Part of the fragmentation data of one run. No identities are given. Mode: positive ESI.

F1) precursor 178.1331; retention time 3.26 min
Top | 178.134
Mid | 106.992
Low | 43.017 / 70.065 / 138.964

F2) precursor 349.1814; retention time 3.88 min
Top | 349.184
Mid | 136.062
Low | 70.066 / 110.073

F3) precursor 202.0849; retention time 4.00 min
Top | 114.091
Mid | 55.934 / 72.937 / 113.107 / 117.935 / 128.951 / 131.118
Low | 43.054 / 71.049 / 71.930 / 89.940 / 90.948 / 96.960 / 97.969 / 114.972 / 115.055 / 115.094 / 124.966 / 135.944 / 141.936 / 158.961

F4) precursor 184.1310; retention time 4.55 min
Top | 97.969
High | 56.942
Mid | 55.934 / 72.937 / 95.972 / 99.970 / 100.932 / 113.964 / 117.935 / 117.980 / 118.942 / 126.968 / 127.974 / 128.938 / 141.959 / 145.930 / 163.940
Low | 58.943 / 105.935 / 114.972 / 129.970 / 135.946

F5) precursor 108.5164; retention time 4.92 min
Top | 87.004
High | 55.934 / 57.935 / 77.999 / 78.999 / 88.004 / 97.009
Mid | 72.937 / 81.937 / 82.997 / 83.997 / 98.001
Low | 53.939 / 68.993 / 77.001 / 79.941 / 86.006 / 89.991 / 93.002 / 96.010 / 99.948

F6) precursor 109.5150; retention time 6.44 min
Top | 57.935 / 88.004
High | 77.998 / 78.998 / 87.004 / 89.002 / 97.010
Mid | 55.934 / 59.930 / 72.937 / 79.997 / 81.937 / 82.996 / 83.997 / 84.994 / 93.002 / 96.010 / 98.000
Low | 68.994 / 74.998 / 93.999 / 106.015

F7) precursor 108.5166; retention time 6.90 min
Top | 78.999 / 88.004
High | 57.935 / 77.999 / 87.004 / 97.010
Mid | 81.938 / 82.997 / 83.997 / 98.000
Low | 55.934 / 59.930 / 69.994 / 72.937 / 74.997 / 79.996 / 84.995 / 89.002 / 93.003 / 96.010 / 98.962 / 99.947

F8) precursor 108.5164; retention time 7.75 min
Top | 78.999 / 88.004
High | 57.935 / 97.009
Mid | 77.998 / 83.996 / 87.004 / 89.002 / 93.002 / 98.000
Low | 55.934 / 59.929 / 69.994 / 72.937 / 74.938 / 79.997 / 82.997 / 84.946 / 86.005 / 96.008 / 98.961 / 106.015

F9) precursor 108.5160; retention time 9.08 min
Top | 57.935 / 88.004
High | 78.999 / 97.009
Mid | 83.997 / 89.002 / 93.003 / 98.000
Low | 42.034 / 59.930 / 69.994 / 71.941 / 77.999 / 79.997 / 83.938 / 84.944 / 84.994 / 87.004 / 97.954 / 98.962 / 98.997 / 106.015

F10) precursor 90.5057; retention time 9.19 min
Top | 57.935 / 59.930
Mid | 65.992 / 78.999 / 88.004
Low | 74.937 / 74.998 / 79.996 / 80.940 / 83.997 / 84.946 / 89.003

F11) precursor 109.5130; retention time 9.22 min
Top | 57.935 / 88.004
High | 78.999 / 89.002 / 97.009 / 98.001
Mid | 59.930 / 79.997 / 83.997
Low | 65.992 / 69.994 / 74.937 / 77.999 / 84.945 / 84.994 / 87.004 / 93.002 / 94.000 / 98.961 / 98.998 / 100.956 / 106.015

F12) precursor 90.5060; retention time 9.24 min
Top | 57.935
High | 88.004
Mid | 59.930 / 78.998 / 84.946 / 89.002
Low | 71.030 / 72.937 / 74.937 / 74.998 / 79.996 / 81.939 / 83.997 / 84.994 / 86.939

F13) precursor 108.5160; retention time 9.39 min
Top | 57.935 / 88.004
High | 78.999 / 97.009
Mid | 83.997 / 89.002 / 93.002 / 98.000
Low | 59.930 / 65.992 / 69.993 / 71.940 / 77.999 / 79.996 / 83.937 / 84.946 / 84.994 / 87.004 / 97.953 / 98.961 / 98.998 / 106.015

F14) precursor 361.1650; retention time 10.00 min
Top | 105.033 / 163.075
High | 341.209
Mid | 342.214
Low | 77.038 / 95.085 / 106.036 / 131.001 / 140.984 / 150.980 / 151.005 / 154.999 / 164.079 / 164.994 / 201.092 / 211.026 / 213.021 / 223.023 / 249.044 / 255.175 / 283.170 / 299.199

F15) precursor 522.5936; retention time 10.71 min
Top | 522.599
Mid | 184.075 / 270.315 / 298.348
Low | 58.065 / 309.281

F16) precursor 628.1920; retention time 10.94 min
Top | 371.101
High | 73.047 / 223.064
Mid | 207.033 / 225.043 / 266.998 / 281.050 / 285.008 / 297.082 / 299.063 / 355.070 / 372.101 / 373.099 / 445.120
Low | 149.044 / 224.064 / 268.000 / 282.050 / 286.009 / 341.017 / 356.072 / 446.121

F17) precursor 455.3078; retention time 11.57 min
Top | 455.314
Low | 74.096 / 81.069 / 141.112 / 175.017 / 413.260 / 453.314

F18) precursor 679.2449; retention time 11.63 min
Top | 365.135
High | 337.104
Mid | 366.139
Low | 243.100 / 261.108 / 338.107 / 339.111 / 367.143

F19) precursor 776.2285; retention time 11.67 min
Top | 355.070 / 371.101
High | 73.047 / 184.074 / 223.063 / 267.001 / 281.050 / 372.102 / 445.119
Mid | 147.065 / 207.032 / 225.044 / 297.083 / 299.061 / 337.106 / 341.016 / 356.070 / 359.028 / 373.101 / 429.093 / 446.121 / 776.233

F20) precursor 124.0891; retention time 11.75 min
Top | 124.087
High | 42.034
Mid | 83.060
Low | 122.097

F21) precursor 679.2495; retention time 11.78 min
Top | 365.136
High | 337.104
Mid | 366.138
Low | 243.098 / 338.107 / 339.111 / 367.142

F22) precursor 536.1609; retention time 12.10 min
Top | 281.051
High | 73.047 / 147.065 / 299.061 / 503.109
Mid | 149.044 / 207.032 / 221.085 / 225.043 / 265.020 / 282.050 / 283.050 / 326.964 / 415.039 / 504.110 / 519.138 / 536.165
Low | 148.069 / 223.062 / 266.999 / 300.062 / 520.140

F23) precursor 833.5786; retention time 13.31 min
Top | 184.073
Mid | 146.981
Low | 86.096 / 98.985 / 125.001 / 185.077 / 627.532 / 648.481 / 648.512 / 649.516 / 650.524 / 773.475 / 773.512 / 810.603 / 830.570 / 831.570 / 833.588

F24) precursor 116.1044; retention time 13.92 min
Top | 60.044
Mid | 43.018 / 57.070
Low | 74.097

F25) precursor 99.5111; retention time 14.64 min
Top | 78.999 / 88.004
High | 57.935 / 59.930 / 89.002 / 97.009 / 98.000
Mid | 74.937 / 79.996 / 83.996
Low | 42.033 / 56.965 / 70.991 / 74.998 / 75.987 / 76.933 / 83.938 / 84.945 / 84.994 / 90.001 / 93.002 / 94.998

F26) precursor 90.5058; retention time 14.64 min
Top | 57.935
High | 59.930 / 88.004
Mid | 89.002
Low | 41.026 / 54.938 / 60.930 / 61.928 / 67.021 / 70.991 / 71.026 / 71.940 / 74.939 / 74.997 / 75.987 / 78.999 / 79.996 / 83.937 / 83.996 / 84.946 / 84.993 / 86.940

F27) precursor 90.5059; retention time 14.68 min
Top | 57.935
High | 59.930
Mid | 78.999 / 88.004
Low | 54.937 / 55.934 / 61.927 / 65.992 / 70.990 / 71.941 / 74.937 / 74.997 / 79.996 / 80.941 / 83.937 / 83.997 / 84.946 / 84.994 / 85.934 / 86.941 / 89.002

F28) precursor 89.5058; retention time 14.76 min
Top | 57.935
High | 59.930
Mid | 54.938 / 55.934 / 72.936 / 74.997 / 77.998 / 81.938 / 87.004 / 88.004
Low | 65.992 / 70.990 / 71.940 / 74.937 / 78.999 / 80.941 / 82.997 / 83.938 / 83.997 / 84.995 / 85.992 / 86.941

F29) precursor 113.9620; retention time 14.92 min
Top | 57.935 / 78.999 / 88.004
High | 59.930 / 72.937 / 79.997 / 89.002 / 97.010
Mid | 83.997 / 84.995 / 91.001 / 93.001 / 98.002 / 98.998
Low | 55.934 / 67.935 / 72.991 / 80.995 / 81.995 / 90.002 / 98.962 / 106.014

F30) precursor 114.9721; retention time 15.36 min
Top | 72.937
High | 89.002
Mid | 55.934 / 59.930 / 67.935 / 79.997 / 98.007
Low | 51.940 / 57.935 / 61.928 / 70.941 / 71.927 / 74.937 / 80.996 / 84.994 / 90.001 / 94.001 / 98.998 / 99.996 / 100.943 / 107.012 / 108.960

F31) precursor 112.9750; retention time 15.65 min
Top | 77.998 / 87.004
High | 55.934 / 72.937
Mid | 57.935 / 78.999 / 81.937 / 82.997 / 88.004 / 96.010 / 97.009 / 109.943
Low | 59.930 / 68.993 / 70.992 / 79.996 / 83.995 / 89.002 / 95.952 / 98.002 / 99.948 / 108.957

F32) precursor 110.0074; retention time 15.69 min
Top | 87.004
High | 77.999
Mid | 55.934 / 57.935 / 72.937 / 81.937 / 82.996 / 88.004 / 96.010
Low | 59.930 / 68.993 / 70.941 / 77.000 / 78.999 / 79.997 / 83.998 / 86.006 / 89.002 / 93.001 / 97.009 / 98.000 / 99.948

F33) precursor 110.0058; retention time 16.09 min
Top | 77.999 / 87.004
High | 55.934 / 82.997
Mid | 57.935 / 72.937 / 78.999 / 81.937 / 88.004 / 96.009
Low | 59.930 / 68.994 / 70.991 / 77.001 / 79.995 / 83.996 / 84.994 / 86.005 / 89.002 / 97.010 / 98.007 / 99.947

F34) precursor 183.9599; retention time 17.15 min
Top | 97.969
High | 56.942
Mid | 55.934 / 113.964 / 141.959
Low | 57.935 / 58.943 / 70.942 / 72.937 / 95.973 / 98.970 / 99.969 / 100.931 / 116.971 / 117.935 / 117.979 / 118.944 / 126.968 / 127.976 / 128.939 / 145.931 / 159.970

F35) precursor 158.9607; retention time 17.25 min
Top | 72.937
High | 55.934
Mid | 60.986 / 71.929 / 72.987 / 89.939 / 90.947 / 96.961 / 106.991 / 113.963 / 116.976 / 117.934 / 135.944
Low | 63.000 / 70.941 / 73.946 / 97.968 / 100.945 / 114.971 / 124.967 / 128.950

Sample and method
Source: Mus musculus
Mass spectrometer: impact II
Method: reversed-phase C18, positive mode, Impact II QTOF
Project: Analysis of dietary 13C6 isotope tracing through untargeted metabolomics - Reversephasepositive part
